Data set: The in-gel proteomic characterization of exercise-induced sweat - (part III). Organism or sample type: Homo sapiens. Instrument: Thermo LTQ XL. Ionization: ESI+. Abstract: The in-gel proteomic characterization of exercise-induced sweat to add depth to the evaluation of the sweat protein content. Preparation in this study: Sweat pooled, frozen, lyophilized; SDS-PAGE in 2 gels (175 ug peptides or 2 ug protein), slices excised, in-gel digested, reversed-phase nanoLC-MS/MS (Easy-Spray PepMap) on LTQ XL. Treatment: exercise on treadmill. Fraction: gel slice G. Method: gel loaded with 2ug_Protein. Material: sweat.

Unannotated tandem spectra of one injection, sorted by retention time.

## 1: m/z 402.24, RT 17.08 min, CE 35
384.32:100 385.29:36 175.08:27 367.28:22 383.62:16 386.09:7 387.09:7 366.20:7 368.29:6 392.98:5 348.26:5 324.26:4 365.29:4

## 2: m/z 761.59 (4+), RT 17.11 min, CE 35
751.00:100 790.44:42 746.59:22 743.61:21 632.35:17 742.88:15 728.64:12 742.12:11 748.62:10 722.87:9 647.57:9 633.44:8 646.84:8 744.57:7 739.44:6 749.73:5 685.93:5 745.88:5 740.17:5 751.95:4 737.56:4 844.95:4

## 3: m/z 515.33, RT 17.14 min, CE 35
498.43:100 257.13:77 481.42:70 175.08:57 242.11:51 480.46:47 497.65:42 274.20:23 341.23:22 385.27:12 367.32:12 225.18:12 368.30:11 271.12:10 158.11:10 382.25:8 479.84:8 463.34:7 324.23:7 214.20:6 402.29:6 325.20:5

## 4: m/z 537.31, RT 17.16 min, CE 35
519.39:100 477.31:48 381.32:23 520.36:4

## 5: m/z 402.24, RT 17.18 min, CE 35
384.26:100 385.30:32 175.08:25 367.30:20 366.33:7 387.01:6 368.32:6 386.08:5 324.29:4

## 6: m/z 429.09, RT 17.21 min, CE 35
341.03:100 293.07:25 358.60:11 315.15:8 411.20:7 318.98:7 410.40:5 334.90:5

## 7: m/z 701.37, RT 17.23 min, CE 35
683.41:100 641.47:32 545.34:13 684.48:7 640.84:5 586.78:4

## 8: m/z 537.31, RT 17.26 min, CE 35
519.33:100 477.27:46 381.28:21 520.42:5

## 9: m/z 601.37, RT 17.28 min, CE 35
583.43:100 431.33:81 582.62:37 370.18:36 299.13:34 592.06:33 566.44:31 398.31:30 487.04:25 437.23:25 427.27:23 541.38:21 473.29:19 565.34:18 374.26:17 353.30:16 410.32:16 455.23:15 581.46:15 204.22:15 317.25:15 584.35:15

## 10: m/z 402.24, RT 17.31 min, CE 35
384.22:100 385.24:28 175.07:22 367.34:19 366.43:5 348.20:5 387.04:5 368.35:5 386.07:5 324.23:4

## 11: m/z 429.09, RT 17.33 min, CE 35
341.02:100 293.15:24 411.15:10 315.14:9 358.79:7 419.54:6 318.96:6 410.32:5 358.01:5 334.96:5

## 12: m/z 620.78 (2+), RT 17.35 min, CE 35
602.26:100 969.68:58 806.43:51 603.20:47 485.26:39 611.13:38 541.98:25 600.18:24 612.04:24 719.43:22 433.27:20 585.46:17 604.64:16 527.03:15 531.28:15 345.31:13 415.10:11 598.78:10 570.38:9 272.31:9 506.13:9 1094.66:9

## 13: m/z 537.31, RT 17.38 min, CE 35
519.32:100 477.34:47 381.30:23 520.33:5

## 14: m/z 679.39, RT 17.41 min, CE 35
662.48:100 497.42:29 661.61:28 645.32:25 226.20:22 463.26:16 619.46:16 523.40:13 487.35:10 272.28:9 394.21:9 505.32:8 522.39:7 660.62:7 212.09:5 617.45:5 480.42:5 669.84:4

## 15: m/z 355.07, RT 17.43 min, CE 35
267.01:100 284.86:16 337.18:5

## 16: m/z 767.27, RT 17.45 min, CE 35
653.41:100 749.32:95 652.79:37 703.51:26 748.35:24 750.35:22 706.19:20 707.33:12 755.47:12 411.37:11 539.32:11 736.42:10 536.50:10 639.41:9 731.39:9 468.31:9 702.84:8 723.57:7 746.19:7 757.70:7 621.52:7 722.42:6

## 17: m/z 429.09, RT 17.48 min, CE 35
341.02:100 293.00:23 411.06:11 314.96:9 358.82:8 419.40:7 318.93:6 410.18:5 358.07:5 412.17:5 335.18:4

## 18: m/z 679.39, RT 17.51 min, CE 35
662.49:100 497.40:27 645.30:26 661.69:25 226.17:22 619.41:14 463.35:13 523.46:10 660.75:9 487.39:8 394.36:8 272.27:8 505.31:7 212.22:5 480.34:5 617.42:5 522.33:5

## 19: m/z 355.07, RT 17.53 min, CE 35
267.05:100 284.89:17 337.14:5 339.07:4

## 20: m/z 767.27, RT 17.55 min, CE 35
653.35:100 749.45:81 748.51:33 703.47:31 652.56:17 706.43:13 639.38:10 740.70:10 731.32:9 732.27:9 411.37:9 746.16:9 745.08:8 750.35:8 707.33:8 722.46:7 747.31:6 468.32:6 539.39:6 754.65:6 736.16:6 730.33:5

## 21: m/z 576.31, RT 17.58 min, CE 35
301.20:100 515.20:35 558.45:35 516.35:30 557.60:29 566.99:20 283.23:13 462.14:13 559.43:9 504.15:9 541.39:9 540.24:6 554.79:6 556.95:5 545.55:5 565.96:5 461.12:4 463.11:4 519.03:4 479.23:4

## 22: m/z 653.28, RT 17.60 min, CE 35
479.30:100 539.23:42 635.35:37 634.44:28 521.26:20 630.61:11 636.44:10 617.27:9 478.56:9 643.85:8 643.11:7 525.36:7 593.45:6 608.43:6 618.44:6 622.60:5 591.89:5 609.33:5 592.60:5 631.92:5 644.63:4 538.27:4

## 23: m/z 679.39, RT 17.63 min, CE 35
662.56:100 661.88:55 497.35:33 226.14:27 645.44:25 619.45:19 463.23:19 660.79:12 394.29:12 523.41:11 272.15:10 487.36:10 505.45:8 480.51:7 522.38:7 212.05:7 617.49:7 548.41:5 644.58:4 648.20:4

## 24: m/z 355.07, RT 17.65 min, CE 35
267.02:100 285.06:14 336.97:6 339.12:5

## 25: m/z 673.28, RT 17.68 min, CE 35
655.36:100 559.41:81 613.18:59 654.43:56 487.32:35 656.21:29 501.53:21 663.69:18 664.53:17 491.49:16 637.34:16 558.37:15 544.26:14 469.38:14 642.07:13 660.04:12 648.58:10 636.46:10 640.80:9 661.33:9 578.88:9 343.38:9

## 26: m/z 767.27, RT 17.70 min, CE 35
653.26:100 749.50:66 703.50:23 748.53:22 706.47:10 746.05:10 730.86:9 732.58:8 539.33:8 639.54:7 746.94:6 707.43:6 723.47:6 468.32:6 731.57:6 743.75:6 536.47:5 750.46:5 747.82:5 757.72:5 722.37:5 758.52:5

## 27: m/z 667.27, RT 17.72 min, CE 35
553.32:100 648.52:33 649.40:28 657.65:15 635.11:14 644.67:10 650.42:10 632.36:8 631.29:5 606.29:5 636.27:5 630.11:5 658.51:4 569.25:4 653.18:4

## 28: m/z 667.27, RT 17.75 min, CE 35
553.32:100 648.64:31 649.54:25 657.60:14 635.06:9 647.78:7 658.53:7 631.29:6 655.11:6 632.52:6 640.00:6 645.62:5 622.59:5 607.15:5 606.22:5 644.69:5 650.51:4 538.18:4

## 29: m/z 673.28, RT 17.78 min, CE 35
559.42:100 655.47:100 654.66:97 613.27:59 656.24:47 487.45:34 663.51:28 558.47:26 501.37:25 340.33:23 664.45:21 439.24:21 491.31:21 469.32:19 637.28:18 642.32:16 526.44:15 629.43:14 651.56:14 661.03:13 544.38:13 638.29:12

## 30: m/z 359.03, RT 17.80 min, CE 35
341.12:100 350.13:31 340.42:20 270.03:19 329.38:17 269.10:15 342.14:9 350.85:8 271.14:8 327.02:6 268.05:6 287.97:5 324.17:4 175.08:4 359.00:4

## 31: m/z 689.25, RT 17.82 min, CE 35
575.35:100 671.40:49 629.31:29 670.40:22 672.49:22 679.23:14 676.40:10 560.44:8 645.34:7 515.39:7 628.49:7 653.35:7 680.26:7 677.54:7 667.26:7 553.43:6 652.50:6 654.22:6 631.57:5 658.37:5 669.31:5 646.50:5

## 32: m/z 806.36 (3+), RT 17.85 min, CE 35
788.36:100 789.19:61 787.51:50 691.77:28 745.47:26 794.70:24 749.03:22 776.21:20 692.53:19 770.74:17 786.17:16 678.43:14 784.69:13 746.50:13 980.42:12 779.44:12 632.34:12 790.88:11 771.66:11 761.11:11 777.25:10 936.97:10

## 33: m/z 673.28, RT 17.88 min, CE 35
655.51:100 559.50:75 654.70:71 487.41:45 656.48:36 613.34:35 664.21:31 558.69:28 501.25:25 661.39:18 637.41:17 642.51:16 439.16:15 491.37:15 651.04:15 526.35:15 340.28:14 322.22:13 544.38:13 422.38:12 663.33:12 653.91:10

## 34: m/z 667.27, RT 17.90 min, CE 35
553.30:100 649.54:48 648.37:21 658.07:11 657.35:9 647.25:8 632.31:8 645.00:7 635.00:7 636.24:6 653.77:6 640.68:6 659.11:5 643.98:5 606.22:5 631.40:4

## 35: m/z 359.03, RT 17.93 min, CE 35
341.09:100 340.39:24 270.03:23 350.34:21 329.40:20 269.10:15 342.06:14 326.93:13 358.77:10 271.08:8 349.53:8 267.96:7 287.95:6 175.13:6 343.01:5 324.26:5 287.18:5 264.93:4 311.27:4

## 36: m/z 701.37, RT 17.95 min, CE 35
683.56:100 641.47:35 682.89:16 545.49:12 684.47:8 640.76:7 586.96:6 688.93:5

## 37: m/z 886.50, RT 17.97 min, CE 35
869.26:100 868.40:67 867.74:55 558.33:54 672.37:32 636.47:26 771.78:24 653.47:24 842.46:20 850.51:20 829.24:18 635.41:18 856.83:15 826.53:15 740.58:14 772.48:13 851.46:13 325.32:12 750.48:12 865.45:12 871.76:12 618.49:11

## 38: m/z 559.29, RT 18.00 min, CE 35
499.29:100 541.44:13 440.23:12 517.29:9 479.32:8 540.57:6 542.38:4

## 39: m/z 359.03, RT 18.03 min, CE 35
341.06:100 350.10:34 269.17:28 329.33:27 340.35:22 270.06:20 268.19:13 342.07:12 327.03:11 350.81:11 271.03:10 323.20:8 175.15:8 343.09:7 288.06:6 287.05:5 265.09:4

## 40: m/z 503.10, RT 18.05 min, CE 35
484.64:100 480.67:84 493.68:76 281.15:62 481.47:47 485.51:46 494.59:25 274.19:22 482.94:19 415.07:17 486.35:17 471.69:12 475.26:11 274.89:11 408.92:10 450.37:10 401.38:10 389.21:9 472.48:8 322.36:8 374.30:8 491.01:8

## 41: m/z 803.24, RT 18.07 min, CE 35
785.37:100 784.51:56 689.32:55 786.35:29 688.66:27 767.32:13 794.70:12 780.72:11 739.44:11 776.97:11 759.32:10 781.68:10 783.48:10 745.54:10 791.02:9 779.85:9 758.42:8 768.63:8 675.38:7 776.16:7 757.57:7 743.47:7

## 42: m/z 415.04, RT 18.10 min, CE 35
326.99:100 397.05:13 344.74:10 396.22:6 405.43:4 399.10:4

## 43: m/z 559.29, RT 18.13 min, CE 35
499.33:100 541.40:12 440.24:12 479.37:7 517.39:7 540.58:6 542.30:6

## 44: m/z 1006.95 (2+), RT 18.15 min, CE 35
985.59:100 986.29:87 990.01:28 960.63:19 989.30:15 977.30:15 976.57:11 992.52:9 988.65:9 838.39:9 921.53:8 987.59:7 961.71:7 1074.56:7 980.51:6 967.80:6 447.39:6 1360.89:6 1175.75:6 653.32:5 939.60:5 749.64:4

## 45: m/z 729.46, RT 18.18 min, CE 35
711.59:100 601.45:48 712.50:33 526.39:22 710.76:22 720.39:20 696.71:16 615.14:14 685.34:12 716.97:12 431.37:11 600.69:11 583.48:11 530.39:10 694.25:10 697.72:9 693.39:8 702.62:7 703.64:7 565.35:6 669.32:6 718.13:5

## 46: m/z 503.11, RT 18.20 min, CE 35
493.79:100 484.86:94 281.12:92 481.06:80 485.47:64 484.26:51 415.15:27 486.30:27 409.07:19 341.02:17 374.11:16 298.86:14 458.51:14 494.65:12 274.24:12 467.17:12 487.54:11 483.14:11 468.24:10 401.47:10 459.47:9 488.95:9

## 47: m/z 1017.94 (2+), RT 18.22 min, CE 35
996.73:100 1000.63:45 999.68:34 987.73:26 998.67:12 903.07:11 1008.75:11 991.78:10 1001.59:7 845.93:7 1008.06:7 978.30:6 974.74:6 982.11:5 990.91:5 988.74:4 953.13:4 1009.59:4

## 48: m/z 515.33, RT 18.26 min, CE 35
498.40:100 257.09:66 481.41:51 480.55:47 242.08:44 175.10:44 497.40:27 341.18:21 274.22:16 225.10:13 385.33:11 368.19:10 367.14:10 271.27:9 158.12:9 479.81:8 214.14:7 382.29:7 463.35:6 402.32:5 324.26:5 325.33:5

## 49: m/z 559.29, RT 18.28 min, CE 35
499.33:100 541.34:15 440.30:13 479.32:8 517.30:8 542.27:6 540.52:6 549.65:6 550.74:4

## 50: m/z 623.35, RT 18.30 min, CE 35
495.34:100 605.53:13 604.61:7 614.19:5 588.40:4

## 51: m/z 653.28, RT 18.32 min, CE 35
479.28:100 539.34:48 635.37:48 634.46:30 521.19:19 636.33:14 538.54:11 644.24:8 622.42:7 558.90:7 643.11:6 630.26:6 524.61:6 592.24:6 608.42:6 593.41:5 609.49:5 631.11:5 525.28:5 631.98:5 625.56:4 365.01:4

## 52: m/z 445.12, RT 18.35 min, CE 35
317.13:100 427.14:99 428.11:81 429.06:49 426.41:49 436.13:34 351.01:20 435.05:18 331.14:17 335.82:13 409.45:13 298.20:12 401.03:10 309.23:10 371.93:9 408.48:9 385.35:8 204.11:7 330.36:7 315.25:7 410.33:7 266.08:6

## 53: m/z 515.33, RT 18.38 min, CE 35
498.42:100 257.13:64 481.42:59 175.13:45 242.01:43 480.50:36 497.37:27 341.09:21 274.27:19 225.11:16 367.20:12 368.19:11 385.36:11 479.89:10 271.22:10 158.08:8 214.08:7 402.23:7 463.33:6 324.24:6 325.23:6 382.43:6

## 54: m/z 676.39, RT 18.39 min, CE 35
658.50:100 502.34:63 389.22:57 258.18:54 530.41:44 276.13:43 512.40:37 270.24:36 287.95:33 401.14:30 657.63:27 399.20:24 628.39:18 494.41:18 561.35:18 485.25:16 659.50:16 240.11:15 484.33:15 640.32:14 373.23:14 467.25:13

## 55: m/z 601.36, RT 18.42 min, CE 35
583.44:100 431.29:84 370.32:38 398.16:32 299.11:31 566.45:26 582.39:23 427.27:22 353.28:21 592.03:21 565.39:20 437.44:17 374.27:16 541.35:15 356.22:15 455.32:14 486.94:14 473.23:13 317.23:13 204.08:13 564.42:13 410.28:12

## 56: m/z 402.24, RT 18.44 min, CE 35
384.21:100 385.30:31 175.07:24 367.29:17 366.49:7 368.30:5 324.28:5 387.05:4 386.14:4

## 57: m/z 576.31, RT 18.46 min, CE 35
301.29:100 558.45:33 557.52:23 515.34:21 566.74:16 516.24:16 541.29:10 283.25:10 559.47:9 462.13:9 567.64:8 545.36:7 479.32:6 461.16:6 504.33:5 556.78:5 539.29:4 540.14:4

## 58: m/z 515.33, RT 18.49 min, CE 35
498.38:100 481.37:60 257.27:59 480.33:48 175.09:47 242.09:43 497.38:28 341.16:23 274.19:17 225.11:13 367.27:10 385.27:10 271.16:10 368.28:9 256.55:9 158.09:8 214.10:7 382.26:6 463.36:6 473.40:5 324.23:5 402.27:5

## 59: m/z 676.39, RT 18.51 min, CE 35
658.50:100 502.31:69 270.08:60 389.39:60 512.32:58 258.16:56 276.26:51 657.75:50 530.29:42 401.26:29 288.15:28 494.21:25 399.16:23 561.36:21 240.08:21 484.25:20 628.43:20 485.21:17 467.40:17 243.18:17 373.24:17 356.28:16

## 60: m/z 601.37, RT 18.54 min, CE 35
431.35:100 583.52:85 582.77:50 370.31:44 299.16:35 566.40:33 427.24:29 398.23:27 455.14:25 437.35:24 591.69:23 374.30:22 565.33:18 353.32:17 564.43:17 410.36:17 584.43:17 204.14:17 317.34:17 356.25:16 473.39:15 541.29:15

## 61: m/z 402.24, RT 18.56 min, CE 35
384.28:100 385.36:34 175.05:24 367.29:19 366.40:8 368.23:5 387.08:5

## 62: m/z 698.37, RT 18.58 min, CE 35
570.38:100 680.41:15 552.42:11 668.41:4 679.39:4

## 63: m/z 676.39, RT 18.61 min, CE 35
658.51:100 389.29:71 502.35:68 258.20:55 276.23:43 270.17:41 657.79:40 512.39:39 287.93:34 530.36:33 401.33:30 494.27:24 399.19:22 484.25:21 485.23:20 561.37:19 628.40:18 383.12:18 240.15:16 373.13:16 243.11:15 659.49:15
